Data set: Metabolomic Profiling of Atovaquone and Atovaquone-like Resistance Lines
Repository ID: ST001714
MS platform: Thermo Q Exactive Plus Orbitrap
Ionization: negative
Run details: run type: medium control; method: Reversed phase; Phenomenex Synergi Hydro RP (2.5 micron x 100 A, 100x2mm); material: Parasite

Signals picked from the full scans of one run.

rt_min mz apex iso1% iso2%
7.85 117.019 6.6e5 - -
7.87 128.049 5.5e6 - -
7.87 129.032 2.4e6 - -
7.88 128.053 1.6e6 - -
7.88 128.052 1.6e6 - -
7.88 128.064 1.1e6 - -
7.88 128.005 9.2e5 - -
7.89 128.241 7.0e5 - -
7.90 164.012 1.1e8 5 35
7.90 127.829 2.3e6 - -
7.91 128.035 2.1e9 6 1
7.91 129.032 3.9e6 9 -
7.91 128.241 1.1e6 - -
7.92 126.020 2.8e6 9 67
7.92 183.974 2.6e6 - -
7.93 257.078 2.4e7 11 1
7.93 144.030 1.1e7 6 -
7.93 94.981 1.2e6 - -
7.94 128.010 2.3e6 10 -
7.95 226.012 4.3e6 5 -
7.95 185.994 2.9e6 - -
7.95 187.991 8.7e5 - -
7.95 130.086 6.4e5 - -
7.96 128.061 1.6e6 - -
7.97 128.010 9.0e5 - -
7.97 128.019 7.7e5 - -
7.97 128.066 6.7e5 - -
7.98 128.050 1.2e6 12 -
7.99 194.946 1.2e6 - -
8.03 94.925 9.7e5 - -
8.04 197.808 1.8e6 2 -
8.04 92.928 1.3e6 - -
8.05 154.928 1.6e6 - -
8.07 195.811 1.3e6 - -
8.07 135.894 1.1e6 6 33
8.07 199.805 8.8e5 - -
8.07 210.038 7.6e5 - -
8.09 203.082 6.2e6 11 1
8.09 239.059 2.6e6 12 34
8.18 114.896 1.9e6 - -
8.18 289.995 1.1e6 8 50
8.18 118.890 7.2e5 - -
8.19 116.893 2.6e6 - -
8.24 130.087 8.6e5 - -
8.32 159.102 6.6e5 - -
8.48 87.045 3.4e6 - -
8.48 217.003 2.4e6 7 2
8.48 116.929 2.4e6 - -
8.48 103.040 2.2e6 - -
8.48 116.972 1.8e6 - -
8.48 121.029 1.4e6 7 -
8.48 130.944 1.3e6 - -
8.48 89.024 1.1e6 - -
8.48 118.969 6.8e5 - -
8.48 178.973 6.7e5 - -
8.48 100.934 6.5e5 - -
8.54 141.017 1.8e7 4 -
8.54 194.095 1.7e6 9 35
8.54 223.020 1.1e6 - -
8.54 127.001 1.1e6 - -
8.59 119.947 1.6e6 - -
8.59 97.965 9.8e5 - -
8.59 181.947 8.3e5 - -
8.69 146.966 1.3e7 0 1
8.69 124.984 1.3e7 0 1
8.69 159.965 2.1e6 - -
8.69 225.926 1.4e6 - -
8.72 254.136 8.1e5 10 -
8.77 161.913 5.5e6 - -
8.77 162.914 6.5e5 - -
8.78 243.899 3.4e6 - -
8.78 245.894 1.3e6 - -
8.84 231.943 7.1e5 - -
8.89 143.991 2.6e6 2 1
8.93 119.947 1.3e6 - -
8.93 181.947 6.7e5 - -
8.94 97.965 7.6e5 - -
9.13 134.895 3.0e6 - -
9.14 103.040 3.3e6 4 1
9.14 96.970 3.2e6 - -
9.14 116.972 1.6e6 - -
9.14 136.892 9.8e5 - -
9.14 89.024 7.7e5 - -
9.14 92.928 7.6e5 - -
9.15 154.928 7.9e5 - -
9.20 185.043 7.8e5 - -
9.20 196.092 7.3e5 - -
9.31 194.095 2.2e6 - -
9.39 218.140 2.4e6 11 -
9.39 223.020 1.7e6 7 -
9.39 178.973 8.4e5 - -
9.47 141.017 2.3e7 5 1
9.47 116.929 4.6e6 - -
9.47 115.921 1.8e6 - -
9.47 100.934 1.1e6 - -
9.48 151.061 1.4e6 - -
9.48 127.001 1.4e6 - -
9.51 130.944 2.4e6 1 -
9.51 144.045 1.0e6 - -
10.26 214.181 4.7e6 - -
10.41 327.234 7.6e5 17 64
10.45 160.936 9.1e5 - -
10.47 217.003 1.3e7 7 1
10.47 234.976 3.1e6 7 37
10.47 299.006 2.1e6 9 2
10.47 202.988 1.1e6 6 -
10.47 192.959 1.1e6 4 32
10.54 126.905 9.1e5 - -
10.87 117.019 1.1e6 5 -
11.17 214.181 6.1e6 13 -
11.29 300.107 7.0e5 12 -
11.30 218.103 1.6e7 10 1
11.30 254.080 4.1e6 10 33
11.65 147.066 1.2e6 7 -
11.68 121.030 3.1e6 8 -
11.86 172.040 1.6e6 10 -
11.88 245.034 1.0e6 - -
11.99 197.080 7.2e5 - -
11.99 246.171 6.6e5 14 -
12.00 169.048 4.1e6 7 -
12.10 218.140 3.4e6 - -
12.10 194.095 1.9e6 - -
12.10 196.092 6.5e5 - -
12.33 145.051 1.3e6 6 -
12.33 191.093 6.7e5 - -
12.40 172.098 8.0e5 - -
12.47 187.061 9.8e5 9 -
12.66 235.072 1.2e6 11 -
12.66 154.015 6.5e5 7 -
12.74 243.081 2.6e6 11 4
12.80 145.087 2.7e6 8 1
12.91 112.986 1.6e6 2 -
12.98 129.019 1.0e6 6 -
12.98 145.051 8.8e5 7 -
13.06 265.083 4.9e6 13 1
13.07 191.093 3.1e6 8 1
13.07 228.197 1.5e6 14 -
13.08 161.082 8.3e5 8 -
13.20 164.035 1.8e6 9 -
13.25 143.071 8.0e5 - -
13.38 131.071 8.6e5 6 -
13.38 230.176 7.3e5 - -
13.48 155.071 1.9e6 8 -
13.49 311.002 1.6e6 9 10
13.53 172.040 2.8e6 10 -
13.53 201.077 1.0e6 11 -
13.60 576.077 1.3e6 13 16
13.61 194.927 1.7e8 0 9
13.61 292.895 4.6e6 - -
13.61 195.926 2.4e6 - -
13.61 520.014 2.3e6 9 16
13.61 176.917 1.9e6 - -
13.66 314.877 7.1e5 - -
13.67 140.967 1.0e6 - -
13.73 259.839 9.4e5 - -
13.75 196.885 8.3e5 - -
13.77 216.909 2.1e6 - -
13.77 178.963 7.3e5 - -
13.77 154.966 7.3e5 - -
13.78 173.082 3.8e6 9 -
13.81 214.181 7.7e6 13 1
13.81 155.071 6.5e6 8 1
13.81 111.082 7.5e5 8 -
13.83 175.097 6.4e6 9 1
13.84 161.082 9.5e5 9 -
13.92 145.087 2.6e7 8 1
13.93 227.090 1.2e6 10 -
13.96 143.035 8.8e6 7 1
14.05 144.045 2.0e6 4 -
14.13 272.114 7.7e5 13 -
14.13 158.082 7.6e5 8 -
14.14 286.239 4.9e6 17 1
14.15 169.048 1.6e6 - -
14.16 172.991 7.0e5 6 4
14.16 268.119 6.9e5 12 -
14.19 141.017 8.1e6 - -
14.19 217.003 2.5e6 - -
14.22 111.082 8.1e5 8 -
14.25 172.098 8.3e5 8 -
14.26 159.056 9.5e5 10 -
14.37 200.986 1.1e6 7 5
14.41 121.029 1.2e6 8 -
14.44 164.035 1.3e6 9 -
14.44 208.134 1.2e6 13 -
14.49 159.102 1.6e8 9 -
14.49 241.106 4.9e6 11 -
14.49 217.061 1.3e6 - -
14.49 195.079 1.1e6 9 32
14.49 205.105 7.8e5 9 -
14.52 319.213 8.8e6 18 1
14.52 341.195 3.8e6 18 1
14.52 327.198 1.7e6 18 -
14.52 161.106 8.1e5 - -
14.55 157.087 7.4e6 7 4
14.55 165.019 2.5e6 8 -
14.55 203.110 9.4e5 - -
14.56 190.051 1.2e6 10 -
14.56 218.046 1.2e6 11 -
14.56 174.056 8.4e5 10 -
14.60 155.072 4.4e6 9 1
14.60 327.179 6.9e5 16 -
14.61 286.239 3.6e6 18 -
14.61 227.090 1.5e6 10 -
14.61 305.197 1.4e6 15 -
14.63 145.087 3.1e7 8 1
14.66 129.056 1.1e6 6 -
14.69 144.067 2.6e6 7 -
14.69 187.097 9.6e5 - -
14.69 345.276 7.6e5 18 -
14.71 173.082 3.0e6 9 -
14.71 305.024 7.2e5 13 4
14.71 266.134 6.8e5 15 -
14.74 288.182 3.8e6 15 1
14.82 175.097 5.3e6 9 1
14.83 129.056 6.9e5 6 -
14.88 171.066 9.2e5 8 -
14.89 159.067 6.6e5 8 -
14.94 170.082 6.7e6 9 1
14.94 156.103 1.6e6 9 -
14.94 266.153 9.6e5 13 30
14.98 162.982 1.0e6 3 -
14.99 130.944 1.3e6 - -
15.00 115.921 1.2e6 - -
15.01 185.082 7.8e5 12 -
15.07 244.155 2.5e6 13 -
15.14 154.124 9.6e5 9 -
15.23 184.098 8.7e5 9 -
15.26 274.166 1.4e6 - -
15.26 246.171 8.7e5 13 -
15.26 242.140 7.8e5 13 -
15.27 174.113 1.2e6 10 -
15.29 288.182 3.1e6 15 1
15.29 277.017 3.0e6 14 4
15.30 264.137 2.0e6 - -
15.33 228.160 1.0e6 13 -
15.33 186.113 9.8e5 10 -
15.38 198.114 7.2e5 10 -
15.43 187.098 1.6e6 10 2
15.48 286.239 9.3e6 17 1
15.50 272.114 9.5e5 13 -
15.59 371.060 5.2e6 21 4
15.84 341.195 1.1e6 17 1
15.85 319.213 3.8e6 19 1
15.85 327.198 6.6e5 18 -
16.01 393.289 9.3e5 22 31
16.02 357.312 1.3e6 21 2
16.05 286.239 2.0e6 17 1
16.43 310.239 7.0e5 19 2
16.58 286.239 2.3e6 17 1
16.60 406.279 7.5e5 18 2
16.62 300.254 1.8e7 19 2
16.67 317.244 1.5e6 19 1
16.69 529.422 8.2e5 32 5
16.72 288.182 7.9e6 16 1
16.72 359.292 6.8e5 - -
16.73 264.137 1.3e6 14 34
16.73 274.166 6.5e5 14 -
16.81 270.244 3.9e6 17 1
16.82 284.223 1.3e6 18 1
16.90 272.187 1.0e6 14 1
17.00 353.049 5.6e7 21 4
17.00 892.319 1.3e6 55 16
17.00 836.257 1.2e6 49 10
17.00 729.087 1.0e6 39 8
17.00 908.314 1.0e6 52 15
17.04 399.323 1.3e6 26 2
17.10 375.278 7.2e5 20 30
17.15 353.281 1.4e6 22 2
17.16 254.140 2.7e6 14 1
17.22 274.202 1.5e6 16 -
17.24 270.244 2.8e6 17 1
17.34 253.156 1.3e6 14 -
17.34 401.339 8.3e5 24 3
17.38 300.254 6.5e6 18 1
17.40 469.292 1.4e6 24 3
17.41 308.148 3.0e6 16 1
17.41 436.318 8.1e5 23 4
17.41 385.271 6.7e5 25 -
17.42 455.312 1.0e6 25 4
17.43 453.297 3.5e7 27 4
17.44 724.414 6.4e5 43 9
17.45 475.279 9.3e6 26 3
17.45 284.103 8.9e5 - -
17.46 262.121 9.4e5 14 33
17.48 507.344 6.6e5 32 5
17.50 332.170 1.5e6 13 3
17.50 331.173 7.5e5 - -
17.51 340.213 7.9e5 19 -
17.60 509.360 9.0e5 29 5
17.61 282.208 2.4e6 17 1
17.61 342.229 1.0e6 20 -
17.61 318.184 8.4e5 19 33
17.67 353.281 8.0e5 21 -
17.68 298.203 1.4e6 16 -
17.69 343.260 9.7e5 20 -
17.69 406.279 6.8e5 20 3
17.70 300.254 1.4e7 18 1
17.72 351.033 8.1e5 20 4
17.73 266.176 7.9e5 17 -
17.74 390.284 7.4e5 - -
17.75 353.049 1.1e6 23 5
17.76 284.259 3.2e7 19 1
17.76 346.277 3.5e6 18 7
17.76 366.262 1.1e6 21 2
17.76 569.526 8.9e5 36 -
17.76 345.281 7.9e5 - -
17.82 513.427 1.3e6 31 5
17.82 428.313 8.8e5 21 4
17.84 288.181 5.7e6 16 1
17.85 340.213 2.0e6 20 -
17.89 450.298 6.4e5 25 -
17.90 455.312 1.8e6 26 4
17.90 469.328 1.6e6 25 3
17.90 507.344 6.5e5 28 -
17.92 308.148 2.0e6 17 -
17.93 453.297 4.8e7 28 4
17.93 475.279 9.9e6 26 4
17.93 724.414 1.1e6 37 8
17.95 258.171 1.9e6 13 -
17.95 262.121 6.5e5 13 35
17.96 443.314 9.8e5 24 -
17.97 258.135 8.8e5 14 -
17.97 468.308 6.6e5 28 -
17.99 332.170 1.2e6 - -
18.00 346.277 8.3e5 18 4
18.07 274.202 1.6e6 16 -
18.07 441.334 8.8e5 27 3
18.07 302.197 6.9e5 16 -
18.11 270.171 2.3e6 15 1
18.11 300.254 1.4e6 19 1
18.11 467.313 6.6e5 24 -
18.14 451.318 7.5e5 25 4
18.19 282.171 1.0e6 16 -
18.21 311.198 3.0e6 17 1
18.21 437.303 1.3e6 27 3
18.23 453.298 2.4e6 25 3
18.23 475.279 6.6e5 27 4
18.24 268.192 8.1e5 16 -
18.27 298.202 6.4e6 17 1
18.27 470.324 7.5e5 25 6
18.28 258.171 8.3e5 14 -
18.29 268.156 9.4e5 15 -
18.29 367.297 9.2e5 23 3
18.35 343.260 7.1e5 19 -
18.38 256.156 7.7e5 14 -
18.39 399.323 1.5e6 24 3
18.44 280.192 1.4e6 16 -
18.45 312.218 1.0e6 18 -
18.49 353.049 9.5e5 20 5
18.50 375.279 8.4e5 20 32
18.51 342.301 1.1e6 24 -
18.52 413.302 7.8e5 23 -
18.52 264.197 7.5e5 18 -
18.55 316.213 1.3e6 18 -
18.55 346.185 7.9e5 11 -
18.55 481.329 7.7e5 29 4
18.58 296.187 6.2e6 17 1
18.58 318.905 7.0e5 8 52
18.59 288.182 1.4e6 15 -
18.59 298.275 8.4e5 18 -
18.63 328.286 8.9e5 20 -
18.64 370.260 8.8e5 21 -
18.69 343.260 1.8e6 19 1
18.72 282.207 2.3e6 18 -
18.79 335.211 9.5e5 16 31
18.79 359.255 8.5e5 20 -
18.80 385.271 3.9e6 22 2
18.80 281.223 3.4e6 17 1
18.80 314.197 6.9e5 18 -
18.86 310.203 5.6e6 19 1
18.86 328.286 1.0e6 21 -
18.90 312.291 3.7e6 21 2
18.94 354.229 2.2e6 19 2
18.94 302.189 8.8e5 22 31
18.95 326.234 6.2e6 21 2
18.95 266.212 1.7e6 17 -
18.96 280.192 2.4e6 17 -
18.96 383.255 7.4e5 21 -
18.97 340.213 1.1e6 19 -
18.98 342.229 2.3e6 20 1
18.99 282.207 3.9e6 17 1
18.99 254.176 1.1e6 14 -
18.99 344.244 7.6e5 18 -
18.99 316.249 6.4e5 19 -
19.02 359.255 6.7e5 21 -
19.03 416.022 7.7e6 10 5
19.03 391.978 6.5e5 7 37
19.06 296.187 4.4e6 16 -
19.06 369.239 1.6e6 20 -
19.08 319.216 9.5e5 16 33
19.09 343.260 8.1e6 20 2
19.09 312.291 3.0e6 20 2
19.09 293.176 1.6e6 17 -
19.10 348.265 2.4e6 21 2
19.11 384.242 1.0e6 22 32
19.11 256.192 7.8e5 16 -
19.12 353.244 2.2e6 20 2
19.13 342.301 1.0e6 22 -
19.14 318.184 9.2e5 18 33
19.17 326.234 3.1e6 20 2
